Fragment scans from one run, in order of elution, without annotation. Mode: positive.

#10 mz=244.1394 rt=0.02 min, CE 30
mz_array <- c(101.0087, 101.9505, 119.0192, 124.0244, 128.1491, 137.0295, 142.0350, 143.0554, 160.0455, 161.0290, 161.0657, 179.0762, 184.0818, 191.0026)
intensity_array <- c(33, 9, 100, 5, 6, 29, 69, 6, 15, 7, 83, 43, 6, 5)

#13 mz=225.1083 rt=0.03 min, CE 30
mz_array <- c(101.0086, 119.0191, 124.0247, 137.0293, 142.0349, 160.0451, 161.0658, 179.0763, 184.0812)
intensity_array <- c(17, 59, 11, 17, 100, 22, 36, 24, 5)

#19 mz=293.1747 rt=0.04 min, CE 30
mz_array <- c(51.3987, 52.5009, 59.6499, 70.2190, 74.5221, 115.2197, 144.7714, 173.8483, 237.1118, 293.1736)
intensity_array <- c(13, 11, 13, 13, 12, 13, 16, 13, 44, 100)

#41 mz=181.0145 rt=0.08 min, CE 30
mz_array <- c(92.1019, 98.9758, 116.9726, 116.9861, 123.0806, 134.9965, 139.9884, 140.0017, 140.9909, 153.0070, 158.0126)
intensity_array <- c(6, 100, 17, 63, 6, 28, 5, 4, 4, 5, 6)

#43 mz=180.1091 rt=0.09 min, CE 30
mz_array <- c(59.0613, 62.7749)
intensity_array <- c(100, 8)

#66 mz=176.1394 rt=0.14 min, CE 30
mz_array <- c(72.0972, 92.1016, 98.9756, 116.9721, 118.0866, 131.9956, 152.9694, 155.0012, 157.9735, 170.9803)
intensity_array <- c(24, 32, 30, 100, 72, 51, 36, 27, 34, 30)

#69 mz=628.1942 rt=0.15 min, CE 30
mz_array <- c(60.9457, 65.8427, 79.6232, 100.6353, 112.7248, 120.4760, 241.4032, 317.1573, 601.2090)
intensity_array <- c(71, 73, 88, 85, 81, 87, 96, 82, 100)

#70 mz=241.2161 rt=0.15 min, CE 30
mz_array <- c(98.9758, 114.9830, 116.9862, 134.9964, 140.0021, 153.9673, 158.0124, 158.9724, 176.9828, 177.0429)
intensity_array <- c(100, 10, 65, 24, 14, 9, 19, 20, 36, 5)

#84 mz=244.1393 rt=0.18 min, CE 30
mz_array <- c(101.0088, 101.9503, 119.0191, 124.0246, 137.0299, 142.0349, 160.0457, 161.0658, 179.0405, 179.0762, 179.9785, 184.0819)
intensity_array <- c(28, 7, 100, 9, 26, 69, 15, 76, 5, 49, 4, 9)

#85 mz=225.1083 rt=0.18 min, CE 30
mz_array <- c(101.0086, 119.0191, 124.0246, 137.0298, 142.0349, 160.0454, 161.0658, 179.0766)
intensity_array <- c(16, 58, 10, 17, 100, 29, 43, 25)

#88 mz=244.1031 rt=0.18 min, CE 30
mz_array <- c(92.1035, 101.0087, 101.9501, 119.0191, 124.0246, 137.0295, 142.0349, 143.0549, 160.0455, 161.0659, 179.0764, 184.0813, 202.0919)
intensity_array <- c(5, 25, 6, 100, 8, 27, 70, 6, 16, 95, 47, 9, 5)

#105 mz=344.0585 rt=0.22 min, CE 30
mz_array <- c(124.0369, 152.0316, 170.0421, 197.0053, 215.0159, 284.0374, 284.0722, 326.0798, 344.0577)
intensity_array <- c(9, 57, 100, 6, 86, 5, 14, 8, 90)

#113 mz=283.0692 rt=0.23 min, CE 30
mz_array <- c(152.9591, 164.9299, 283.0695)
intensity_array <- c(1, 1, 100)

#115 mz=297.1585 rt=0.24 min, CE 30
mz_array <- c(59.0612, 239.1056)
intensity_array <- c(100, 29)

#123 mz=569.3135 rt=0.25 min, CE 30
mz_array <- c(299.0432, 569.3139)
intensity_array <- c(1, 100)

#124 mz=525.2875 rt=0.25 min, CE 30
mz_array <- c(58.3623, 58.3656, 525.2880)
intensity_array <- c(1, 5, 100)

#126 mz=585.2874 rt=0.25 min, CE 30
mz_array <- c(65.0285, 65.0323, 92.1009, 299.0439, 585.2877)
intensity_array <- c(1, 5, 1, 1, 100)

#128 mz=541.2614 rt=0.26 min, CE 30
mz_array <- c(92.1039, 96.9223, 283.0697, 541.2617)
intensity_array <- c(1, 2, 3, 100)

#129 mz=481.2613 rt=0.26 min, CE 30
mz_array <- c(283.0695, 481.2615)
intensity_array <- c(5, 100)

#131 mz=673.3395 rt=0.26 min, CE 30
mz_array <- c(112.8960, 299.0436, 673.3398)
intensity_array <- c(1, 1, 100)

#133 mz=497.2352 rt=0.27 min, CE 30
mz_array <- c(92.1056, 96.9221, 98.9193, 283.0708, 299.0437, 497.2355)
intensity_array <- c(1, 1, 1, 1, 7, 100)

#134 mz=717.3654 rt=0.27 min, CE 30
mz_array <- c(112.8957, 114.8937, 283.0696, 299.0447, 717.3659)
intensity_array <- c(2, 1, 1, 1, 100)

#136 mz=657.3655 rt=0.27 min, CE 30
mz_array <- c(73.0366, 73.0412, 112.8959, 299.0432, 657.3659)
intensity_array <- c(2, 5, 1, 2, 100)

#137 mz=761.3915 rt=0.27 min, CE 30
mz_array <- c(92.1030, 112.8961, 114.8938, 299.0432, 761.3919)
intensity_array <- c(1, 2, 1, 2, 100)

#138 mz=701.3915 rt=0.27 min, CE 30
mz_array <- c(77.9279, 77.9331, 92.1007, 112.8958, 114.8932, 299.0441, 701.3917)
intensity_array <- c(2, 5, 1, 1, 1, 2, 100)

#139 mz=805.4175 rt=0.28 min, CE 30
mz_array <- c(92.1019, 112.8959, 114.8931, 283.0701, 299.0440, 543.1537, 559.1190, 805.4180)
intensity_array <- c(1, 3, 1, 1, 5, 1, 1, 100)

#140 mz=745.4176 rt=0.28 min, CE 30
mz_array <- c(96.9223, 112.8959, 114.8931, 283.0699, 299.0432, 745.4180)
intensity_array <- c(1, 3, 1, 1, 3, 100)

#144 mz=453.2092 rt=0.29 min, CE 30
mz_array <- c(92.1036, 96.9218, 112.8958, 114.8929, 207.0139, 453.2093)
intensity_array <- c(1, 1, 3, 1, 1, 100)

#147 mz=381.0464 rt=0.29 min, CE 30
mz_array <- c(299.0436)
intensity_array <- c(100)

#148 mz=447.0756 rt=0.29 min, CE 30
mz_array <- c(283.0696)
intensity_array <- c(100)

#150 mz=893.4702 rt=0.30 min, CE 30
mz_array <- c(79.0972, 112.8963, 114.8934, 136.9406, 252.0018, 266.0189, 299.0447, 372.3737, 797.3390, 893.4709)
intensity_array <- c(2, 6, 5, 3, 2, 2, 6, 2, 2, 100)

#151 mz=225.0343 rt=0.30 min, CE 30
mz_array <- c(82.9456, 104.9927, 116.9925, 135.0029, 164.9299)
intensity_array <- c(13, 100, 17, 6, 29)

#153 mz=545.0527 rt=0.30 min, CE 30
mz_array <- c(283.0696, 299.0436)
intensity_array <- c(19, 100)

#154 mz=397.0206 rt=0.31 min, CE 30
mz_array <- c(114.8934, 299.0437, 315.0174)
intensity_array <- c(5, 100, 38)

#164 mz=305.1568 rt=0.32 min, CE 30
mz_array <- c(80.9484, 82.9455, 92.1031, 104.9927, 124.9374, 140.9365, 142.9481, 186.9120, 204.9221, 244.8704, 246.8690, 264.0888, 286.9906, 305.1568)
intensity_array <- c(11, 7, 5, 13, 3, 5, 10, 29, 7, 10, 5, 6, 6, 100)

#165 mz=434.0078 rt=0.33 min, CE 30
mz_array <- c(104.9927, 105.9960, 186.9952, 187.9985, 268.9973)
intensity_array <- c(100, 22, 45, 27, 4)

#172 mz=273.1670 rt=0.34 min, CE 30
mz_array <- c(92.1012, 96.9225, 114.8934, 116.8911, 120.9268, 156.9299, 191.0405, 191.0766, 214.8498, 273.1672)
intensity_array <- c(2, 2, 7, 2, 2, 2, 8, 8, 2, 100)

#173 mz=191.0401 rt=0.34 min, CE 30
mz_array <- c(62.0895, 62.9826, 68.9419, 149.0236, 150.0277, 173.0294, 191.0402)
intensity_array <- c(2, 3, 2, 13, 2, 17, 100)

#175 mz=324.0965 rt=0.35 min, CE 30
mz_array <- c(283.0695)
intensity_array <- c(100)

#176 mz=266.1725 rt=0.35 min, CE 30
mz_array <- c(52.9875, 70.9929, 92.1025, 100.9172, 104.9925, 122.0713, 164.9299, 166.1339, 266.1736)
intensity_array <- c(18, 18, 71, 30, 58, 39, 71, 61, 100)

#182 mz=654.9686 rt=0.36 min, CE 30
mz_array <- c(54.0198, 73.9284, 91.1248, 92.1035, 104.9924, 112.8958, 186.9959, 203.1938, 244.9543, 268.9974, 299.0431, 394.4764, 483.5748, 531.3235)
intensity_array <- c(23, 23, 34, 32, 47, 76, 82, 29, 52, 100, 54, 31, 34, 33)

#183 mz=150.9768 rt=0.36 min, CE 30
mz_array <- c(78.9564, 81.0705, 89.0604, 95.0860, 109.1015)
intensity_array <- c(100, 25, 27, 48, 46)

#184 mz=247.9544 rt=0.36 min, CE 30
mz_array <- c(56.9702, 82.9455, 87.9915, 95.1059, 104.9925, 141.0854, 162.0068, 164.9300)
intensity_array <- c(19, 62, 20, 18, 100, 20, 18, 24)

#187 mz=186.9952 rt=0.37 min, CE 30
mz_array <- c(104.9927)
intensity_array <- c(100)

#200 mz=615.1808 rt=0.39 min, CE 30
mz_array <- c(388.2361, 497.1553, 556.1668, 597.1592, 615.1794)
intensity_array <- c(1, 2, 15, 1, 100)

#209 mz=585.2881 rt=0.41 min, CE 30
mz_array <- c(53.9267, 65.0320, 82.9611, 145.9318, 185.8936, 210.2098, 339.1538, 538.5579, 585.2889)
intensity_array <- c(3, 4, 3, 4, 4, 4, 11, 4, 100)

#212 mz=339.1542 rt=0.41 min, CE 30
mz_array <- c(62.9826, 92.1014, 266.1241, 283.0909, 339.1538)
intensity_array <- c(78, 5, 3, 4, 100)

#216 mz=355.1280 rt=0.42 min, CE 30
mz_array <- c(53.9512, 59.0613, 62.9825, 78.9564, 79.9329, 92.1014, 164.9301, 183.1888, 255.1320, 335.9946, 352.3430)
intensity_array <- c(9, 9, 28, 100, 9, 13, 32, 13, 16, 10, 14)

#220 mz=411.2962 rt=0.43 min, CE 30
mz_array <- c(59.0611, 92.1048, 104.9927, 241.1547, 352.2228)
intensity_array <- c(10, 4, 7, 5, 100)

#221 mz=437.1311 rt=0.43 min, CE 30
mz_array <- c(62.9824, 77.9883, 78.9563, 92.1035, 142.9483, 151.8880, 160.9587, 189.0861, 231.9329, 339.1549, 348.1966, 355.1261)
intensity_array <- c(10, 13, 59, 23, 44, 10, 13, 28, 12, 15, 12, 100)

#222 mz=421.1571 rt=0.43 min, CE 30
mz_array <- c(62.9825, 92.1028, 144.9853, 146.8341, 242.2204, 286.1871, 339.1538)
intensity_array <- c(75, 13, 13, 5, 5, 5, 100)

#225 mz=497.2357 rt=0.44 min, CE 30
mz_array <- c(55.0169, 62.9825, 92.1035, 100.0741, 158.9720, 320.7602, 413.9846, 497.2358)
intensity_array <- c(6, 6, 16, 7, 6, 9, 8, 100)

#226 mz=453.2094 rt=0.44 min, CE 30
mz_array <- c(92.1019, 94.9301, 100.0993, 145.1061, 371.1021, 453.2093)
intensity_array <- c(36, 23, 11, 11, 22, 100)

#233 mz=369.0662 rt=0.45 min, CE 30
mz_array <- c(52.9650, 58.0013, 85.0113, 104.9926, 120.9665, 159.0822, 205.0601, 221.8293, 287.1222, 337.1323)
intensity_array <- c(18, 15, 17, 24, 100, 18, 31, 19, 18, 19)

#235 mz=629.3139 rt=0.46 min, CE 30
mz_array <- c(57.0078, 64.0356, 69.9239, 92.1042, 136.9407, 181.1398, 407.2389, 629.3126)
intensity_array <- c(9, 8, 11, 18, 15, 9, 11, 100)

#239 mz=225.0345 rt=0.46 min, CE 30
mz_array <- c(101.0087, 104.9925, 119.0191, 124.0244, 127.0388, 137.0293, 142.0349, 142.9478, 160.0451, 161.0658, 164.9313, 165.0538, 179.0767, 184.0822)
intensity_array <- c(19, 24, 59, 11, 5, 16, 100, 5, 23, 42, 17, 9, 22, 7)

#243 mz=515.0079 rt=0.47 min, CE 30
mz_array <- c(92.1026, 104.9927, 112.8958, 186.9954, 268.9981)
intensity_array <- c(11, 81, 7, 100, 46)

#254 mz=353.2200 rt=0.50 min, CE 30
mz_array <- c(53.0673, 67.0170, 88.0762, 104.9926, 189.0854, 193.8812, 285.8327, 295.2135, 299.7891, 353.2230)
intensity_array <- c(12, 14, 20, 86, 100, 13, 15, 16, 15, 26)

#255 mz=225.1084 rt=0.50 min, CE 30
mz_array <- c(92.1009, 101.0087, 104.9926, 119.0192, 124.0247, 137.0293, 142.0349, 160.0457, 161.0658, 164.9299, 165.0526, 179.0758)
intensity_array <- c(4, 14, 13, 59, 14, 22, 100, 22, 36, 7, 7, 21)

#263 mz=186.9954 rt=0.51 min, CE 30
mz_array <- c(104.9927)
intensity_array <- c(100)

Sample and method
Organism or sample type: Homo sapiens
Acquired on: Thermo Q Exactive Orbitrap
Study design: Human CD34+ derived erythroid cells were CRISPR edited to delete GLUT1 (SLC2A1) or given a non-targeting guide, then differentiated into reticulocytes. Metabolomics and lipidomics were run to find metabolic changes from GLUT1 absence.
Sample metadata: extract: MeOH:MeCN:H2O (5:3:2); material: cultured CD34+-derived reticulocytes; method: lipidomics, positive mode
Study: Complete absence of GLUT1 does not impair human terminal erythroid differentiation
